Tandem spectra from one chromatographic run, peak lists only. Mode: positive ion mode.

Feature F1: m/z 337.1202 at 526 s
mz,intensity
152.0986,68
186.9981,68
193.1570,100
201.0897,75
297.1448,68

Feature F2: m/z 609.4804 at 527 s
mz,intensity
115.1103,7
117.0906,5
173.1516,10
174.1536,5
231.1944,11
233.1766,4
269.7194,8
301.2127,5
327.7628,4
356.7829,4
427.3018,5
597.9568,30
598.4559,25
598.9558,13
599.4563,5
600.4340,12
600.9288,14
601.4266,8
606.4694,62
606.9709,100
607.4726,43
607.9772,11

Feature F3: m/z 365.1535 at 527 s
mz,intensity
129.9935,97
131.0998,49
158.9662,82
164.0827,56
171.9109,56
174.0078,49
178.0727,51
195.1237,54
202.9858,51
214.9578,54
243.0979,100
271.7379,51
295.9224,54

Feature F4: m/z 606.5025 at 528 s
mz,intensity
115.1122,16
117.0903,14
173.1534,49
174.1573,7
175.1356,5
231.1954,14
233.1740,12
234.1798,5
241.2010,7
269.7193,15
272.1953,8
298.7390,15
299.2412,8
327.7630,5
356.7805,7
597.9572,100
598.4570,73
598.9571,30
599.4584,10
600.4308,16
600.9389,11
601.4346,5

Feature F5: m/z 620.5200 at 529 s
mz,intensity
115.1126,81
173.1642,29
189.1573,30
211.0231,35
221.9599,32
231.1930,38
238.9247,35
254.9562,33
281.1917,30
309.2009,32
356.7880,41
366.1331,35
464.2984,38
582.9205,35
597.9523,33
608.9274,33
611.9722,46
613.5172,30
616.9188,42
617.4362,100
617.9451,61
618.9019,30

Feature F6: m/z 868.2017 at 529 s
mz,intensity
115.0757,26
115.1105,45
117.0905,100
118.0993,28
134.1148,26
173.1557,71
174.1561,40
227.2013,63
231.1955,62
261.7242,26
263.9160,28
273.1914,26
289.2392,40
291.2194,27
365.1243,40
401.2101,26
429.2790,41
429.3150,26
783.0679,34
860.6100,26
864.5982,26
865.6313,42

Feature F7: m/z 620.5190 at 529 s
mz,intensity
115.1117,36
117.0903,48
170.1115,26
173.1537,51
226.9520,24
231.1962,44
269.8694,23
290.2415,33
310.2051,24
341.7832,30
513.8114,27
525.9099,24
597.9654,34
608.4125,38
611.9695,42
612.4651,76
612.9805,39
613.0888,24
616.9304,62
617.4258,100
617.9282,93
618.4358,41

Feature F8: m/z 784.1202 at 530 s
mz,intensity
115.1114,11
117.0910,6
159.1362,2
173.1525,17
174.1558,2
175.1310,4
231.1939,4
233.1737,2
289.2368,3
327.7604,2
365.1364,2
371.2407,2
429.2831,2
445.3164,2
503.3594,2
772.0895,2
773.0826,2
780.5950,53
781.0961,100
781.5961,60
782.0975,27
782.5952,9

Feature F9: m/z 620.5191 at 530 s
mz,intensity
115.1114,47
117.0921,18
173.1520,74
174.1571,31
231.1950,27
233.1685,14
251.1622,19
255.2291,14
298.7433,11
347.2743,11
597.9542,16
598.4590,20
608.9312,23
609.9102,17
611.9705,82
612.4720,31
612.9707,18
616.9283,44
617.4328,68
617.9350,100
618.4286,57
618.9257,14

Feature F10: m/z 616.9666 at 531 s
mz,intensity
115.1106,23
117.0921,16
173.1538,50
231.1957,34
251.1621,31
293.2364,16
309.2035,21
312.7523,21
571.8637,14
582.4025,15
597.9628,19
608.4233,64
608.9265,33
609.4177,24
609.9212,31
611.9727,100
612.4717,38
612.9257,49
612.9708,18
613.4207,65
613.9343,21

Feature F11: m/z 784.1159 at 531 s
mz,intensity
115.1115,16
117.0896,7
173.1538,21
175.1320,6
231.1952,12
233.1743,9
243.1785,3
289.2396,5
365.1325,6
369.2606,3
371.2418,5
427.3023,3
429.2879,4
543.3825,3
737.5067,4
772.0777,4
772.5804,6
780.5929,53
781.0939,100
781.5966,67
782.0982,23
782.5960,8

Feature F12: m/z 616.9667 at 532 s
mz,intensity
115.1124,23
117.0899,37
173.1545,72
175.1332,18
231.1950,33
233.1783,17
249.0428,18
280.1807,15
289.2399,20
298.7469,18
399.8151,17
597.9557,26
608.4182,91
608.9250,54
609.4199,27
611.9716,100
612.4730,55
612.9272,31
612.9721,26
613.4303,32
613.9261,24
613.9785,26

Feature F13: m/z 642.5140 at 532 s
mz,intensity
115.1097,9
173.1518,17
191.9318,11
231.1343,9
251.9272,9
272.1933,9
354.8154,8
362.8938,9
485.4088,8
495.8987,9
509.8666,8
597.9573,11
603.4257,9
608.9164,8
611.4263,100
611.9174,61
612.4210,16
612.9261,13
633.9736,28
634.4638,11
640.4105,16
640.6406,9

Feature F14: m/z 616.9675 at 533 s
mz,intensity
115.1105,54
173.1522,74
231.1986,29
233.1728,15
251.1620,16
309.2064,20
309.7047,16
341.7741,20
405.3148,13
597.9521,28
598.4575,26
608.4200,65
608.9202,36
609.4228,31
609.9200,16
611.9730,100
612.4730,53
612.9270,14
613.4308,58
613.4802,14
613.9388,20
614.9822,13

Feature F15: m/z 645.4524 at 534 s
mz,intensity
191.0708,6
202.1143,6
214.1540,6
225.1080,6
233.1763,6
247.0412,8
307.1037,6
598.4506,7
598.9499,6
611.4231,100
611.9259,62
612.3708,6
612.4283,26
612.9272,13
617.3895,6
619.4067,9
626.4162,8
633.9640,17
642.4794,13
642.9830,15
643.1381,6
643.7615,6

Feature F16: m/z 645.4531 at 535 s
mz,intensity
123.9429,8
231.1192,7
272.7019,6
298.7435,7
328.2629,10
359.2520,7
394.4252,6
600.9432,7
610.4211,7
611.4220,100
611.9224,64
612.4215,23
612.9244,22
619.3992,7
625.9147,10
626.4009,7
626.8753,6
641.9092,9
642.4763,12
642.9734,17
643.1526,10
645.4575,16

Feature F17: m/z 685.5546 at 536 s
mz,intensity
115.1087,30
117.0891,33
133.0830,31
157.1216,81
233.1760,45
262.1940,32
357.2613,33
377.2663,31
429.8712,29
611.4258,89
611.9272,80
612.4300,73
612.9372,42
619.4506,30
619.9523,30
667.2687,29
676.9971,31
677.5063,65
679.4814,43
682.9802,87
683.4832,100
683.9722,32

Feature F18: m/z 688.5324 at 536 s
mz,intensity
99.0780,12
155.1093,9
157.1237,22
175.1319,10
268.1184,10
270.7062,11
367.2814,10
487.3167,9
522.3323,10
571.3649,10
585.4317,11
611.4200,43
611.9316,25
612.4216,16
676.9928,12
677.4987,16
678.0027,15
679.9705,10
685.5159,82
686.0161,100
686.5198,45
687.0160,10

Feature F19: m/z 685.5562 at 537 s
mz,intensity
115.0735,48
117.0909,46
139.9117,29
157.1255,100
206.1508,37
215.1652,51
223.1318,29
261.7053,29
375.2115,37
487.3255,31
611.4308,76
611.9258,93
621.3582,30
628.8990,30
677.0052,39
677.5035,55
677.9924,34
678.5126,36
682.9861,40
683.1816,30
683.3872,36
683.4840,84

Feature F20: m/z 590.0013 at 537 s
mz,intensity
115.1125,35
117.0911,35
173.1538,100
174.1541,7
175.1322,35
231.1940,35
232.1848,8
233.1748,40
249.2064,7
262.1932,8
291.2163,20
292.2248,9
293.2268,7
309.2198,9
347.2739,12
349.2628,27
407.2996,24
465.3397,14
523.3792,9
524.3892,14
581.4212,11
587.4113,6

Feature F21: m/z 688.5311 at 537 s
mz,intensity
115.0727,9
157.1232,18
160.1466,6
211.1332,6
215.1575,8
233.1725,8
245.1357,6
331.2520,8
334.7429,6
411.2702,6
436.3265,6
611.4210,14
611.9214,7
612.4277,7
676.9991,15
678.0054,7
678.5023,8
685.5145,100
686.0212,43
686.5190,36
686.8787,6
687.0174,24

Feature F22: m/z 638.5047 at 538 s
mz,intensity
115.0756,8
115.1111,10
117.0905,13
173.1537,16
214.1510,7
231.1955,5
232.2027,6
233.1778,5
241.1950,5
269.7213,8
272.2025,5
289.2391,8
298.7432,5
626.9783,17
627.4760,23
627.9771,8
629.4532,12
629.9587,8
635.4899,90
635.9905,100
636.4918,43
636.9961,19

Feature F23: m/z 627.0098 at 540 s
mz,intensity
115.1111,44
117.0916,42
173.1534,69
174.1558,29
214.1531,36
231.1917,71
232.1967,27
233.1747,50
234.1802,31
243.1767,35
249.2000,28
269.7206,83
289.2365,43
298.7408,100
299.2379,31
327.7639,35
347.2829,24
357.2860,35
365.1381,24
386.3140,28
405.3244,24
623.4584,42

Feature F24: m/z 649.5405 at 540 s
mz,intensity
101.0589,24
115.1109,41
129.0929,24
173.1512,35
175.1326,22
217.0821,23
233.1823,26
260.9241,26
281.1818,26
337.1028,100
338.1069,25
629.4738,25
640.9960,34
641.4819,33
643.4909,23
644.7271,30
645.3533,26
645.9598,71
646.4651,43
646.9518,57
647.4514,46
647.9443,26

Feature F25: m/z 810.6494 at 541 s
mz,intensity
115.1133,42
117.0896,100
118.0972,45
137.1038,49
166.1275,47
173.1505,59
174.1456,42
195.1459,47
215.1647,42
233.1779,75
234.1792,59
309.2745,45
314.2065,49
318.8543,42
495.2883,47
507.3427,55
563.3817,87
564.3880,77
621.4191,49
788.8801,51
802.0977,60
807.4718,43

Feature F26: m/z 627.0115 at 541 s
mz,intensity
115.1115,60
117.0899,37
157.1190,11
173.1531,76
175.1329,15
231.1942,100
233.1746,36
243.1766,19
250.2046,12
251.1857,14
269.7180,48
272.1989,17
289.2354,21
291.2176,11
298.7395,37
299.2435,19
301.2190,19
301.7232,11
327.7586,26
328.2649,15
356.7813,18
385.8075,18

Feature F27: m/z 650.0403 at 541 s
mz,intensity
116.1157,25
117.0891,37
141.1135,23
173.1533,53
174.1563,33
175.1316,24
261.2141,26
269.7193,29
337.1064,51
455.7659,25
463.3309,23
611.4244,29
626.6069,25
626.9681,31
638.4372,25
640.9881,45
641.4949,33
641.9919,41
646.4543,54
646.9558,82
647.4457,50
648.4272,100

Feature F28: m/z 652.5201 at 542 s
mz,intensity
117.0904,9
173.1519,6
231.1961,3
233.1744,3
298.7366,3
337.1042,4
338.1093,4
626.9760,4
627.4787,7
640.9877,7
641.4921,6
641.9873,4
648.9313,11
649.4360,6
649.5037,100
649.6494,5
649.9397,4
650.0062,90
650.1060,3
650.4437,4
650.5083,56
651.0124,18

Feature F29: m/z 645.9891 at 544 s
mz,intensity
115.1101,75
117.0913,48
173.1539,73
231.1978,22
233.1741,29
252.1609,16
269.7231,18
280.1839,26
309.2042,19
312.7584,16
347.2820,20
626.9785,21
627.4752,30
637.4431,57
637.9448,54
638.4363,21
640.5137,18
640.9937,98
641.4944,37
641.9476,99
642.4539,100
642.9556,22

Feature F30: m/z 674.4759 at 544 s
mz,intensity
117.0860,13
173.1478,15
174.1678,8
185.0834,12
243.1845,8
307.7659,9
629.4598,9
629.9608,10
637.3928,9
640.4449,100
640.6982,8
640.9479,83
641.4515,44
641.9528,18
655.4431,12
663.4824,12
670.9068,9
671.4046,9
671.5067,38
671.9380,10
672.0086,21
672.4985,14

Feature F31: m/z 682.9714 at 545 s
mz,intensity
173.1524,13
175.1320,9
241.1364,10
312.3274,11
337.1022,10
365.1361,16
366.1386,10
408.3019,10
469.3588,9
622.9196,14
626.9857,9
632.9684,10
640.4455,100
640.9467,56
641.4449,48
641.9506,22
657.4149,19
658.4067,11
679.4902,9
680.5055,14
680.6965,12
681.0069,29

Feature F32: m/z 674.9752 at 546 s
mz,intensity
115.0766,5
115.1107,5
132.0756,5
214.1506,5
294.3062,5
365.1323,8
380.3033,5
405.1977,5
531.8944,5
631.4625,6
640.2861,6
640.4447,100
640.8245,5
640.9460,49
641.4449,31
641.9413,13
648.8569,6
662.9792,7
671.5031,6
671.9975,10
673.0242,5
673.4325,5

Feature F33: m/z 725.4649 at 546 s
mz,intensity
157.1187,7
173.1247,6
200.1682,7
244.1679,9
263.1862,7
300.7843,6
371.2313,7
385.7625,7
636.9048,6
639.4312,6
640.4412,86
640.9434,100
641.0359,6
641.4382,48
641.9424,12
648.9480,7
681.1596,7
682.9449,12
683.9470,11
690.4114,6
701.9099,7
723.1866,6

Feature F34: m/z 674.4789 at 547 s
mz,intensity
116.0855,7
213.1889,7
365.1295,9
471.3202,7
626.9748,8
627.9855,10
640.4418,100
640.9450,94
641.4435,67
641.9510,7
642.4439,9
642.9607,7
654.9310,10
655.9276,7
667.2067,7
670.9892,8
671.5069,22
671.9876,16
672.4799,11
672.5202,14
672.9385,7
674.4720,22

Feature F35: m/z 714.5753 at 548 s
mz,intensity
290.7228,32
291.2087,19
546.3579,29
636.0111,19
638.9803,29
640.4446,100
640.9462,97
641.4519,65
641.9502,31
648.4420,27
682.9314,22
706.0230,33
706.5222,22
707.0175,21
710.5291,20
710.9684,19
711.0247,25
711.5129,37
711.9149,28
712.0150,54
712.5007,44
712.8991,24

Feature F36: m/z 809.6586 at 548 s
mz,intensity
108.0843,25
115.0768,25
115.1114,63
116.1135,21
117.0905,35
173.1530,87
175.1313,100
206.1420,21
231.1980,29
232.1996,21
233.1799,37
333.2528,21
371.2320,24
640.4454,49
640.9436,52
648.4732,24
725.4250,25
725.9197,35
729.3698,22
764.3858,22
806.5468,37
807.5380,22

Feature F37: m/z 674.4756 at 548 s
mz,intensity
115.1130,5
117.0868,5
169.1897,6
173.1526,6
233.1757,6
243.1721,6
337.1039,9
359.9120,7
365.1359,10
388.2820,6
391.2494,5
505.8054,6
640.4446,100
640.8693,5
640.9479,67
641.4462,16
641.9554,17
655.4216,7
671.4279,7
671.4990,7
672.0047,8
672.4993,19

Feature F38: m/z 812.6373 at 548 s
mz,intensity
115.0741,8
115.1104,10
117.0907,12
173.1551,23
175.1300,10
214.9664,5
231.1945,7
233.1774,9
357.2953,6
440.3094,5
448.2842,5
640.4437,21
640.9472,17
641.4466,10
641.9480,7
682.9262,8
725.4191,9
809.6141,100
809.7086,8
810.1184,100
810.6180,62
811.1150,23

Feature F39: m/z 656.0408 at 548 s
mz,intensity
117.0913,5
173.1538,8
185.1348,5
221.1433,5
233.1736,5
243.1752,5
301.2195,6
327.7734,5
356.7844,5
383.2681,6
626.9745,10
627.4858,14
629.4598,6
629.9481,5
630.4642,5
651.9788,22
652.4848,100
652.8920,9
652.9869,72
653.4839,37
653.9910,11
654.4860,8

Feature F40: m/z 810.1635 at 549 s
mz,intensity
115.1118,61
117.0914,58
173.1520,100
174.1572,30
175.1322,51
231.1955,50
233.1736,60
283.2702,37
289.2330,33
298.7366,38
311.2319,27
369.2602,30
473.8488,26
640.4448,83
640.9532,32
641.4558,50
724.9104,37
725.4124,30
801.0972,38
801.5912,33
802.1279,28
808.6585,30

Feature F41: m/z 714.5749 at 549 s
mz,intensity
101.0928,31
157.1207,69
193.1512,39
204.1600,32
215.1633,39
291.2245,40
319.7422,34
640.4437,100
640.9462,47
641.4466,44
654.9237,35
658.4085,40
705.9514,34
706.0277,73
706.5051,32
707.0263,51
711.4108,42
711.5159,32
711.9180,51
712.0069,86
712.5026,92
713.0096,34

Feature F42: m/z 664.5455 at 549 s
mz,intensity
101.0928,40
121.0997,50
214.1567,42
233.1760,100
241.2020,54
270.7193,42
321.9288,46
336.7480,50
384.8069,46
560.4351,42
619.4439,42
627.4642,54
627.5226,44
629.4481,44
658.4677,54
660.1288,44
661.4665,50
661.8258,44
662.1548,48
662.4473,42
662.7877,44
662.8267,42

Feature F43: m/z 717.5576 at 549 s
mz,intensity
99.0760,15
117.0896,15
157.1206,23
255.1594,9
261.7371,10
320.2401,11
341.2521,11
488.3437,10
595.3008,9
636.9960,11
637.9749,13
640.4391,36
640.9456,46
641.4307,12
641.9482,14
706.0342,10
706.5215,23
714.5345,88
714.7316,10
715.0396,100
715.5425,60
716.0391,23

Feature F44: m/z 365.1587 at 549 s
mz,intensity
139.9139,100
158.9660,100
159.1064,90
169.8679,90
171.1191,90
243.0976,95
282.1627,90

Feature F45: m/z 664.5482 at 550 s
mz,intensity
101.0948,13
107.9698,13
108.0883,15
115.1115,19
117.0904,19
125.0921,14
173.1520,28
231.1914,35
269.7234,15
308.2647,16
327.7516,20
356.7729,18
424.9840,14
522.8959,13
629.4465,16
655.9929,100
656.5004,66
656.8330,13
658.9988,22
659.7968,13
660.4608,19
662.4821,16

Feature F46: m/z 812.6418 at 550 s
mz,intensity
108.0821,3
115.1125,4
116.1156,3
117.0915,4
173.1536,15
174.1550,4
175.1332,7
231.1957,6
233.1758,3
270.2147,3
347.2766,4
487.3600,3
534.3647,3
640.4445,4
641.4417,3
801.1013,4
801.6110,3
809.3988,3
809.6125,81
810.1172,100
810.6187,53
811.1188,19

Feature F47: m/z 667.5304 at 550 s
mz,intensity
115.1103,22
117.0903,10
173.1549,18
175.1323,9
199.1705,11
231.1956,12
233.1724,15
407.2899,7
429.2751,10
640.4397,13
641.4547,8
655.9949,11
656.4969,23
657.0016,18
658.4648,7
658.9767,11
664.5130,100
664.8216,8
665.0117,87
665.1680,9
665.5107,49
666.0101,17

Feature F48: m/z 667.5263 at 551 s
mz,intensity
115.1112,7
117.0911,5
173.1521,11
175.1342,6
231.1938,8
233.1724,4
243.1783,4
269.7159,8
291.2160,5
311.2166,3
327.7597,4
446.3247,3
640.4349,4
655.9929,10
656.4993,17
657.0006,8
657.4980,4
658.4736,5
664.5114,99
665.0112,100
665.5132,49
666.0140,22

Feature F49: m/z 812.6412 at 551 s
mz,intensity
101.0942,3
115.1117,11
116.1178,3
117.0907,5
173.1535,14
174.1584,5
175.1319,5
231.1950,11
233.1750,4
369.2706,2
445.3172,4
482.3663,3
640.4327,3
641.9383,3
801.0974,2
809.4749,3
809.6152,89
809.7029,2
809.7573,2
810.1186,100
810.6209,43
811.1232,19

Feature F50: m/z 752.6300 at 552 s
mz,intensity
121.1041,9
141.1134,8
175.1398,10
217.1640,9
217.9381,9
227.1991,100
233.1750,9
241.2876,9
269.7181,10
270.2223,11
331.2450,8
343.2088,8
345.0381,10
385.7981,10
392.2644,8
427.3234,9
616.7518,8
669.4611,13
669.9780,14
670.4721,9
679.4854,8
748.4572,12

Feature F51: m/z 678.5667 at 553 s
mz,intensity
173.1535,33
175.1358,26
202.1452,22
313.9772,23
337.1016,60
338.1035,33
365.1377,63
366.1410,27
369.1890,24
467.3621,26
471.8557,26
549.1913,22
641.7114,25
662.6765,44
666.5089,27
670.0089,27
670.6265,23
671.6464,23
674.9722,23
675.4799,100
675.9766,46
676.4406,23

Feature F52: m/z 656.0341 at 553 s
mz,intensity
115.1111,45
117.0904,51
159.1358,17
173.1532,100
175.1357,18
185.1319,14
231.1947,73
232.1995,15
233.1745,44
241.1980,15
243.1763,15
269.7196,44
270.2177,21
298.7404,34
299.2455,15
301.7232,11
327.7606,40
328.7663,12
330.2363,24
356.7809,19
357.2808,14
359.2608,14

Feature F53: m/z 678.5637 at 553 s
mz,intensity
117.0899,56
173.1508,52
233.1738,36
284.8070,23
289.2362,26
331.2412,24
337.1040,94
365.1363,91
434.2930,23
502.3390,23
561.4236,27
640.4476,22
640.9559,27
660.5321,30
670.0220,28
670.5060,27
674.9739,69
675.1389,27
675.4749,100
675.9756,56
676.4818,29
676.9885,41

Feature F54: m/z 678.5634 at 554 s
mz,intensity
115.1114,36
117.0910,16
173.1524,36
175.1344,15
231.1944,22
233.1762,10
305.0861,9
337.1048,23
347.2836,10
349.2538,9
365.1380,40
366.1356,12
655.9943,23
658.9716,9
666.4597,11
666.9778,16
670.0052,9
670.5139,16
674.9715,74
675.4754,100
675.9777,50
676.4807,32

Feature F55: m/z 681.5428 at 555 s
mz,intensity
115.1113,7
117.0880,4
173.1541,6
175.1313,2
231.1966,3
232.2046,3
365.1364,6
366.1353,2
655.9941,2
670.0140,5
670.5145,3
671.0228,3
671.5146,3
677.4648,2
677.9542,7
678.4498,5
678.5259,100
678.9666,5
679.0287,92
679.4528,5
679.5284,40
680.0362,21

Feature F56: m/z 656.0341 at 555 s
mz,intensity
115.1114,39
117.0908,15
173.1536,100
174.1563,12
175.1338,15
231.1953,55
232.1991,10
233.1750,34
241.2000,12
243.1758,17
269.7193,43
270.2194,14
272.1973,14
289.2356,19
298.7404,34
299.2431,14
301.2190,19
327.7603,20
328.2635,13
330.2357,10
347.2789,10
356.7823,21

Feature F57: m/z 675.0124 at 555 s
mz,intensity
115.1095,52
117.0912,90
173.1521,83
174.1577,34
175.1335,38
231.1938,22
233.1736,26
365.1338,27
655.9808,53
656.4990,25
666.4680,31
666.9592,50
667.4544,24
667.9772,27
670.0115,88
670.5138,34
670.9717,99
671.4760,100
671.9739,83
672.0180,47
672.4939,26

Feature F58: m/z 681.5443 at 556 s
mz,intensity
115.1112,7
117.0892,3
173.1522,11
175.1345,2
231.1974,5
337.1020,2
365.1344,3
656.0009,4
656.4871,3
657.0079,2
670.0146,5
670.5094,3
671.0193,2
677.4632,3
677.9521,7
678.4520,4
678.5254,100
678.9578,4
679.0267,97
679.4644,3
679.5293,42
680.0294,18

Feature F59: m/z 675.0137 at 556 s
mz,intensity
115.1108,15
117.0903,34
173.1537,74
175.1339,13
231.1943,26
233.1746,22
251.1625,13
271.1336,12
280.1839,14
365.1433,13
445.2465,13
637.4023,14
666.4679,41
666.9646,25
667.4625,14
670.0102,31
670.5122,19
670.9677,67
671.4702,100
671.9764,46
672.5140,14
673.4880,14

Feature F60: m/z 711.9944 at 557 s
mz,intensity
114.0701,10
115.1097,11
118.1208,9
171.1373,9
215.1237,10
255.1561,9
257.0461,9
570.0966,12
661.0381,10
663.9807,9
669.4624,76
669.9666,100
670.4704,54
670.9703,9
671.4673,9
677.4608,17
677.9599,19
686.4352,12
687.4256,17
708.5603,16
709.0606,10
709.5187,18

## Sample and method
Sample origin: Homo sapiens
Mass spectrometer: maXis
Material: skin swab
Project: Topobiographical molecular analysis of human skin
